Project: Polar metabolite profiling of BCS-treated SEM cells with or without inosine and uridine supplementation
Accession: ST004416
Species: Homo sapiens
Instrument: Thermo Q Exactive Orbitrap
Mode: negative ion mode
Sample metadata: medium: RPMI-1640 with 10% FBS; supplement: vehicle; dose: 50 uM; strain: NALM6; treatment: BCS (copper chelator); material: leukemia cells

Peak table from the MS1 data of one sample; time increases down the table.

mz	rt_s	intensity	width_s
361.039	561	4.0e5	22
208.047	561	3.2e5	20
505.031	561	1.9e5	25
422.003	561	1.5e5	29
156.014	561	1.3e5	57
140.013	563	1.4e6	23
172.026	563	2.6e5	28
426.006	563	2.6e5	22
86.025	563	2.1e5	17
619.083	563	2.1e5	17
128.000	563	1.7e5	47
618.035	563	1.6e5	16
95.014	563	8.2e4	10
129.016	564	6.1e5	18
129.025	564	5.3e5	21
191.092	564	3.0e5	14
129.060	564	2.7e5	16
147.079	564	2.6e5	16
412.051	564	2.0e5	24
275.013	564	2.0e5	54
108.005	564	1.8e5	18
442.053	564	1.8e5	15
294.083	564	1.8e5	29
281.051	564	1.4e5	9
517.210	564	1.2e5	14
359.062	564	1.1e5	12
293.013	564	8.9e4	10
161.010	565	6.6e5	75
251.041	565	1.7e5	24
350.975	565	1.2e5	40
142.016	565	1.2e5	41
209.021	566	5.0e5	21
146.019	566	3.9e5	16
555.063	566	3.2e5	14
504.008	566	3.1e5	15
615.016	566	2.7e5	8
368.008	566	2.3e5	15
459.008	566	1.8e5	13
633.027	566	1.8e5	8
173.027	566	1.7e5	32
439.050	566	1.6e5	21
242.013	566	1.6e5	46
116.984	566	1.4e5	44
183.008	566	1.1e5	8
137.036	566	9.6e4	9
417.052	567	9.4e5	15
116.037	567	2.6e5	31
440.072	567	2.1e5	33
455.085	567	1.8e5	14
533.205	567	1.6e5	10
184.026	567	1.5e5	14
397.043	567	1.4e5	28
320.062	567	1.2e5	20
71.014	568	1.4e6	5
228.997	568	5.8e5	16
129.016	568	4.2e5	15
312.060	568	3.0e5	15
340.204	568	1.2e5	13
218.031	568	1.1e5	7
111.021	568	9.9e4	10
191.004	568	8.0e4	6
168.956	568	7.4e4	9
96.970	569	1.5e6	8
399.042	569	1.3e6	14
440.998	569	6.7e5	15
421.024	569	3.7e5	13
189.022	569	3.4e5	14
422.987	569	2.8e5	9
437.018	569	2.2e5	10
149.029	569	1.9e5	13
518.975	569	1.8e5	12
248.973	569	1.4e5	27
439.035	569	1.4e5	15
520.003	569	1.4e5	12
410.959	569	1.4e5	33
343.077	569	1.4e5	21
199.026	569	9.5e4	9
124.009	569	9.1e4	28
143.073	569	9.1e4	9
99.020	569	8.3e4	17
415.037	571	1.1e6	12
229.012	571	6.9e5	13
100.040	571	6.0e5	46
119.000	571	3.0e5	23
372.003	571	2.8e5	17
438.982	571	1.9e5	5
223.025	571	1.6e5	20
191.092	571	1.6e5	8
147.080	571	1.4e5	8
364.041	571	1.4e5	33
168.031	571	1.3e5	8
363.056	571	1.2e5	12
188.026	571	1.1e5	9
482.082	571	1.0e5	22
115.078	571	1.0e5	8
233.011	572	4.9e5	14
261.109	572	2.6e5	10
294.993	572	2.3e5	36
129.040	572	1.9e5	13
232.015	572	1.8e5	14
421.039	572	1.6e5	14
326.188	572	1.2e5	34
175.034	573	2.7e5	29
304.982	573	1.5e5	16
240.052	573	1.1e5	13
205.036	573	9.8e4	14
171.989	573	9.5e4	19
469.083	573	7.2e4	8
137.037	574	1.4e5	10
145.052	574	1.2e5	17
288.975	574	1.1e5	19
135.972	574	9.1e4	10
383.066	574	8.4e4	6
307.007	575	3.3e5	15
453.993	575	2.8e5	15
425.094	575	1.1e5	10
201.005	576	1.4e6	22
288.996	576	4.2e5	19
205.000	576	2.2e5	45
467.045	576	2.1e5	9
366.068	576	1.6e5	26
285.025	576	1.2e5	26
291.008	576	1.0e5	34
171.031	576	9.7e4	7
88.040	576	9.5e4	14
333.059	578	8.2e5	14
384.081	578	3.3e5	15
380.052	578	3.0e5	26
451.050	578	2.1e5	16
469.061	578	1.9e5	9
382.052	578	1.7e5	13
151.995	578	9.1e4	10
405.048	578	8.8e4	16
103.004	579	1.0e6	17
362.042	579	2.9e5	58
312.172	579	1.1e5	23
284.268	579	1.0e5	31
367.070	579	7.9e4	7
297.883	580	2.0e5	15
174.948	580	1.1e5	17
153.021	580	1.1e5	35
151.982	580	8.9e4	29
433.062	580	7.7e4	10
396.970	581	2.4e5	24
319.048	581	1.1e5	12
394.052	581	9.5e4	10
237.125	581	8.7e4	8
78.959	582	6.5e5	29
154.982	582	2.6e5	16
406.043	582	1.2e5	26
174.965	582	8.6e4	23
194.947	582	8.5e4	12
337.041	583	8.7e5	17
579.963	583	2.1e5	33
279.036	583	2.0e5	27
511.074	583	1.5e5	31
212.998	583	1.3e5	31
489.993	583	1.0e5	7
437.074	583	9.8e4	17
247.976	583	6.9e4	8
152.990	585	6.0e5	63
369.031	585	3.5e5	14
492.942	585	3.1e5	19
387.042	585	1.6e5	12
132.975	585	1.3e5	13
527.069	585	1.1e5	7
201.022	585	1.0e5	29
431.083	585	1.0e5	21
310.979	585	9.1e4	17
572.978	585	7.4e4	7
333.017	585	7.2e4	8
394.031	586	1.4e6	14
350.042	586	8.2e5	12
71.014	586	7.7e5	9
159.012	586	2.9e5	10
316.036	586	2.3e5	10
593.189	586	2.1e5	15
465.069	586	1.6e5	23
366.998	586	1.0e5	12
479.049	586	9.1e4	15
334.046	586	8.6e4	26
143.036	586	8.3e4	14
376.021	587	1.3e6	14
332.031	587	1.0e6	13
317.032	587	8.5e5	13
318.015	587	7.2e5	9
305.032	587	5.4e5	14
274.025	587	4.1e5	9
362.005	587	3.9e5	9
360.026	587	3.9e5	14
125.026	587	2.7e5	27
277.037	587	2.4e5	13
321.027	587	2.4e5	21
247.027	587	1.5e5	8
291.036	587	1.4e5	30
410.987	587	1.4e5	14
483.080	587	1.4e5	8
407.064	587	1.2e5	33
137.037	587	1.1e5	12
131.017	587	1.1e5	17
